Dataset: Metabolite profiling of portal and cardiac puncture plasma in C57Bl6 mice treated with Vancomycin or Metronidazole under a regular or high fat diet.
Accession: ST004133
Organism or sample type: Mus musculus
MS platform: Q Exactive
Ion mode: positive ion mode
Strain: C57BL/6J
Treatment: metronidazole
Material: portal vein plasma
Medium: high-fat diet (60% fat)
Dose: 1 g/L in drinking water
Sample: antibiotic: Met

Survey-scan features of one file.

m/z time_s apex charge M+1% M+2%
123.091 378 2.3e5 - - -
111.091 378 2.1e5 - - -
169.043 378 2.1e5 - - -
228.267 378 2.0e5 - - -
648.056 379 1.9e5 - - -
143.153 379 3.8e5 - - -
87.055 379 2.3e5 - - -
80.020 379 1.9e5 - - -
214.252 379 1.9e5 - - -
195.122 379 9.7e5 - - -
503.293 379 8.9e5 1 17 -
122.096 379 2.9e5 - - -
300.199 379 2.7e5 - - -
578.370 379 1.9e5 - - -
133.060 379 1.4e6 - - -
286.272 379 5.4e5 1 19 -
139.122 379 3.9e5 - - -
331.121 379 2.9e5 - - -
189.029 379 1.9e5 - - -
162.075 379 1.8e5 - - -
124.086 380 4.6e5 - - -
145.169 380 2.6e5 - - -
341.081 380 2.3e5 - - -
230.063 380 1.7e5 - - -
169.985 380 9.2e5 - - -
457.310 380 2.9e5 - - -
146.153 380 1.9e5 - - -
163.132 380 7.5e5 1 13 -
141.065 380 5.2e5 - - -
171.185 380 4.4e5 - - -
199.041 380 2.3e5 - - -
81.017 380 9.7e5 - - -
257.093 380 4.6e5 - - -
114.091 380 2.2e5 - - -
116.106 381 2.1e5 - - -
240.179 381 1.9e5 - - -
151.096 381 6.0e5 - - -
173.164 381 5.7e5 1 10 -
132.101 381 3.8e5 - - -
605.918 381 2.3e5 2 73 -
100.075 381 2.2e5 - - -
104.061 381 3.8e5 - - -
349.047 381 1.8e5 - - -
327.065 382 2.0e6 1 10 -
476.303 382 1.3e6 1 20 4
438.295 382 3.8e5 1 30 -
230.246 382 4.3e5 1 14 -
126.054 382 1.8e5 - - -
261.129 382 1.8e5 - - -
349.119 382 2.6e5 - - -
256.174 382 1.8e5 - - -
183.068 382 5.5e5 1 7 -
548.272 382 2.6e5 1 34 -
481.259 382 2.1e5 - - -
455.331 383 2.7e5 1 28 -
217.103 383 3.2e5 - - -
560.323 383 1.3e6 1 31 7
365.102 383 2.6e5 - - -
103.053 383 2.5e5 - - -
565.279 383 4.5e5 - - -
281.111 383 1.9e5 - - -
605.144 384 9.4e5 - - -
394.182 384 1.8e5 - - -
524.272 384 3.3e5 1 31 -
233.127 384 2.2e5 - - -
121.064 384 1.1e6 1 11 -
104.061 384 5.9e5 - - -
121.087 384 2.6e5 - - -
604.141 384 2.9e6 - - -
425.078 384 1.8e6 1 20 10
504.304 384 6.7e5 1 28 -
138.090 384 6.3e5 1 9 -
626.122 384 6.2e5 1 36 -
606.136 384 6.0e5 1 40 -
167.015 384 2.8e5 - - -
220.062 385 2.1e5 - - -
258.190 385 3.0e5 - - -
615.131 385 2.3e5 2 59 -
207.146 385 2.2e5 - - -
636.309 385 1.8e5 - - -
360.147 385 1.7e5 - - -
480.306 385 2.4e6 1 27 -
128.081 385 2.3e5 - - -
447.060 385 2.0e5 - - -
246.015 386 1.1e6 - - -
158.026 386 1.0e6 - - -
198.184 386 4.9e5 - - -
308.192 386 3.2e5 - - -
173.077 386 3.1e5 - - -
512.464 386 2.4e5 - - -
244.225 386 2.5e5 - - -
468.305 386 1.9e5 - - -
264.050 386 8.9e5 - - -
272.231 386 3.3e5 - - -
711.266 387 2.4e5 - - -
77.293 387 2.5e5 - - -
242.246 387 2.1e5 - - -
315.135 387 1.2e6 1 18 -
500.271 387 5.3e5 1 20 -
277.174 387 2.8e5 - - -
